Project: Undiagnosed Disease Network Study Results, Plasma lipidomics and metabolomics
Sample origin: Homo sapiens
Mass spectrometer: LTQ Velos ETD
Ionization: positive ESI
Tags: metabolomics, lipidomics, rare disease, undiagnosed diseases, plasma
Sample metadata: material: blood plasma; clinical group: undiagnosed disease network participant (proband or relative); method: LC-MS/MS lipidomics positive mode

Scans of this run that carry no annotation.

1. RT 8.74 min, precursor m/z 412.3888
x=301.203 | ab=17; x=326.962 | ab=18; x=352.264 | ab=58; x=353.085 | ab=13; x=354.148 | ab=19; x=355.085 | ab=17; x=376.445 | ab=100; x=394.317 | ab=67; x=395.231 | ab=57; x=396.318 | ab=15

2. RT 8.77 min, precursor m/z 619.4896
x=337.276 | ab=5; x=338.201 | ab=2; x=339.197 | ab=100; x=340.160 | ab=7; x=601.448 | ab=4; x=619.481 | ab=54

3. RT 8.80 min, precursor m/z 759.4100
x=126.064 | ab=4; x=184.073 | ab=87; x=185.076 | ab=5; x=189.030 | ab=4; x=241.062 | ab=13; x=245.094 | ab=18; x=248.833 | ab=4; x=401.208 | ab=100; x=428.167 | ab=4; x=701.357 | ab=12

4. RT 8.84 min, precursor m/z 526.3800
x=104.107 | ab=4; x=184.073 | ab=100; x=185.077 | ab=38; x=186.078 | ab=28; x=508.366 | ab=4; x=526.380 | ab=3

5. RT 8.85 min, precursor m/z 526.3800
x=184.094 | ab=77; x=185.074 | ab=36; x=186.070 | ab=24; x=506.423 | ab=3; x=507.481 | ab=8; x=508.412 | ab=100

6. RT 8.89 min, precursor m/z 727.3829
x=215.256 | ab=16; x=567.541 | ab=18; x=598.799 | ab=19; x=624.354 | ab=26; x=645.423 | ab=31; x=667.449 | ab=42; x=668.757 | ab=23; x=669.457 | ab=100; x=671.169 | ab=22; x=709.380 | ab=18

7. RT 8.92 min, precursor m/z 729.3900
x=546.504 | ab=12; x=547.263 | ab=5; x=614.373 | ab=18; x=626.270 | ab=6; x=644.508 | ab=9; x=647.293 | ab=7; x=653.503 | ab=5; x=669.517 | ab=37; x=670.406 | ab=100; x=671.399 | ab=38

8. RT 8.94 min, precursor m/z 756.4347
x=181.026 | ab=5; x=245.093 | ab=3; x=283.109 | ab=6; x=313.120 | ab=18; x=339.173 | ab=2; x=369.182 | ab=49; x=557.206 | ab=42; x=613.269 | ab=100; x=669.331 | ab=60

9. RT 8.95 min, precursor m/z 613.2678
x=181.026 | ab=8; x=189.031 | ab=5; x=227.047 | ab=6; x=245.094 | ab=9; x=283.109 | ab=13; x=313.120 | ab=100; x=369.182 | ab=31; x=501.143 | ab=8; x=557.206 | ab=81; x=613.269 | ab=39

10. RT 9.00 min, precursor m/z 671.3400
x=181.026 | ab=18; x=314.123 | ab=19; x=369.182 | ab=44; x=370.186 | ab=66; x=371.188 | ab=47; x=558.210 | ab=31; x=559.212 | ab=47; x=614.271 | ab=45; x=615.275 | ab=100; x=671.335 | ab=52

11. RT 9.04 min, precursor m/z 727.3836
x=383.191 | ab=18; x=415.128 | ab=20; x=543.679 | ab=17; x=613.443 | ab=21; x=629.718 | ab=16; x=631.124 | ab=15; x=642.073 | ab=29; x=645.372 | ab=63; x=669.416 | ab=100; x=709.603 | ab=35

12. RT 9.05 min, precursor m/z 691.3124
x=184.073 | ab=19; x=185.077 | ab=1; x=691.313 | ab=100

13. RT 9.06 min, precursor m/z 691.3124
x=184.083 | ab=100; x=185.095 | ab=9; x=592.604 | ab=10; x=593.596 | ab=6; x=606.634 | ab=5; x=609.345 | ab=10; x=631.319 | ab=10; x=633.392 | ab=17; x=635.358 | ab=8; x=673.554 | ab=10

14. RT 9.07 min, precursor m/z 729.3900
x=611.576 | ab=20; x=626.275 | ab=20; x=644.422 | ab=100; x=645.308 | ab=18; x=647.491 | ab=69; x=669.248 | ab=57; x=670.470 | ab=48; x=671.397 | ab=88; x=693.541 | ab=19; x=711.554 | ab=21

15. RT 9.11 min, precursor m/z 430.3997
x=320.982 | ab=25; x=325.252 | ab=16; x=342.129 | ab=17; x=370.418 | ab=16; x=371.315 | ab=46; x=372.313 | ab=28; x=398.337 | ab=34; x=403.360 | ab=21; x=412.388 | ab=39; x=413.456 | ab=100

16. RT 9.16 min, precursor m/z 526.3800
x=104.107 | ab=41; x=105.110 | ab=13; x=125.000 | ab=2; x=184.073 | ab=100; x=185.077 | ab=36; x=186.078 | ab=24; x=343.310 | ab=3; x=508.367 | ab=11; x=526.377 | ab=16

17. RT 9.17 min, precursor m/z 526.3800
x=184.090 | ab=26; x=185.087 | ab=9; x=186.125 | ab=5; x=506.449 | ab=4; x=507.419 | ab=40; x=508.400 | ab=100

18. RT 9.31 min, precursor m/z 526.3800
x=104.107 | ab=46; x=105.110 | ab=14; x=106.110 | ab=2; x=184.073 | ab=100; x=185.077 | ab=40; x=186.078 | ab=27; x=343.311 | ab=2; x=508.366 | ab=14; x=526.378 | ab=32

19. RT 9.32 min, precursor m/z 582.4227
x=283.275 | ab=9; x=353.191 | ab=5; x=354.186 | ab=6; x=441.846 | ab=5; x=523.425 | ab=4; x=524.365 | ab=100; x=526.176 | ab=20; x=527.246 | ab=3; x=564.389 | ab=4; x=565.397 | ab=17

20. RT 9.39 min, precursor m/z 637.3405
x=165.031 | ab=14; x=229.099 | ab=2; x=241.062 | ab=7; x=297.125 | ab=12; x=353.187 | ab=100; x=393.086 | ab=4; x=525.221 | ab=23; x=581.201 | ab=8; x=581.283 | ab=93; x=637.343 | ab=98

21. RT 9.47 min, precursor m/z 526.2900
x=104.107 | ab=6; x=167.980 | ab=23; x=184.073 | ab=13; x=185.077 | ab=4; x=185.990 | ab=2; x=465.235 | ab=100; x=482.377 | ab=2; x=483.246 | ab=4; x=526.288 | ab=75

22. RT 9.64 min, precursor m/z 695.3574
x=327.061 | ab=18; x=368.201 | ab=14; x=414.232 | ab=26; x=453.247 | ab=26; x=597.656 | ab=21; x=620.815 | ab=16; x=634.383 | ab=18; x=635.321 | ab=37; x=637.356 | ab=100; x=677.627 | ab=43

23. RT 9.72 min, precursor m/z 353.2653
x=111.047 | ab=17; x=125.003 | ab=19; x=141.188 | ab=14; x=219.240 | ab=19; x=255.251 | ab=18; x=266.319 | ab=32; x=279.181 | ab=32; x=317.374 | ab=34; x=335.320 | ab=100; x=336.300 | ab=31

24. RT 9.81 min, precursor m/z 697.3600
x=599.221 | ab=29; x=612.557 | ab=63; x=615.273 | ab=61; x=616.286 | ab=22; x=637.295 | ab=100; x=638.410 | ab=64; x=639.355 | ab=32; x=653.172 | ab=20; x=679.579 | ab=42; x=680.482 | ab=22

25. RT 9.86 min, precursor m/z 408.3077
x=94.026 | ab=12; x=164.105 | ab=14; x=178.120 | ab=16; x=221.175 | ab=14; x=248.162 | ab=31; x=249.165 | ab=28; x=250.178 | ab=100; x=266.172 | ab=64; x=267.176 | ab=53; x=408.306 | ab=14

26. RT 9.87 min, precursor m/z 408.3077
x=220.106 | ab=17; x=221.122 | ab=96; x=222.146 | ab=17; x=248.143 | ab=11; x=249.109 | ab=31; x=250.121 | ab=100; x=266.110 | ab=71; x=334.242 | ab=8; x=362.261 | ab=67; x=406.253 | ab=10

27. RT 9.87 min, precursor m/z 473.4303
x=131.070 | ab=9; x=163.126 | ab=18; x=173.128 | ab=46; x=191.098 | ab=12; x=198.150 | ab=14; x=209.165 | ab=21; x=226.182 | ab=20; x=228.179 | ab=29; x=244.139 | ab=100; x=286.246 | ab=20

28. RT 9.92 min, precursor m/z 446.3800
x=244.207 | ab=47; x=245.270 | ab=17; x=288.068 | ab=19; x=303.805 | ab=25; x=312.327 | ab=37; x=361.112 | ab=15; x=386.156 | ab=50; x=428.427 | ab=100; x=429.251 | ab=27; x=430.132 | ab=43

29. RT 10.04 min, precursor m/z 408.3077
x=220.164 | ab=18; x=221.134 | ab=80; x=222.256 | ab=19; x=249.190 | ab=26; x=250.170 | ab=100; x=266.155 | ab=57; x=323.118 | ab=11; x=334.383 | ab=18; x=362.327 | ab=52; x=390.220 | ab=20

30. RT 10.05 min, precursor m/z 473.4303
x=173.148 | ab=19; x=219.275 | ab=12; x=228.215 | ab=10; x=244.147 | ab=44; x=286.265 | ab=10; x=388.139 | ab=11; x=415.266 | ab=9; x=417.215 | ab=100; x=429.367 | ab=15; x=455.380 | ab=16
